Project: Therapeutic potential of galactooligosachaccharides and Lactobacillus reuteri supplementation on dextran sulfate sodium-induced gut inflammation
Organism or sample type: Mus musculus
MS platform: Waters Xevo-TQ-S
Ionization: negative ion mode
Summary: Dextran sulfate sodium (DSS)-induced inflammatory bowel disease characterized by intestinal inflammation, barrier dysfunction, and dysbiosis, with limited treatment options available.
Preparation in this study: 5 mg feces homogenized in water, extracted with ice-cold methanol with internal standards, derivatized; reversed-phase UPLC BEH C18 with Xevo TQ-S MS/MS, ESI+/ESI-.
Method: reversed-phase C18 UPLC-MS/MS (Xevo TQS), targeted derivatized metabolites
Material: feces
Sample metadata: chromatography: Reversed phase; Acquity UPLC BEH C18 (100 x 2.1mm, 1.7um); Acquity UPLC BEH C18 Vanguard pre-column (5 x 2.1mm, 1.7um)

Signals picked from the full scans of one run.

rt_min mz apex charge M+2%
5.04 480.100 4.0e3 - -
5.17 301.900 2.8e2 - -
5.18 418.900 1.0e2 - -
5.22 291.140 4.4e3 - -
5.29 301.900 7.2e3 - -
5.30 291.140 2.3e3 - -
5.34 404.100 4.9e2 - -
5.35 291.140 6.2e3 - -
5.37 398.100 3.4e2 - -
5.38 418.900 4.2e2 - -
5.38 480.100 3.2e2 - -
5.40 301.900 6.3e3 - -
5.50 418.900 1.1e4 - -
5.59 301.900 1.8e5 - -
5.59 291.140 1.2e4 - -
5.59 418.900 4.1e3 - -
5.67 398.100 1.1e4 - -
5.72 291.140 1.9e6 - -
5.73 301.900 3.4e3 - -
5.86 418.900 2.0e4 - -
5.92 291.140 2.7e4 - -
5.92 301.900 1.5e4 - -
5.93 398.100 1.2e4 - -
5.93 418.900 1.1e4 - -
5.93 404.100 9.0e3 - -
5.94 480.100 1.1e4 - -
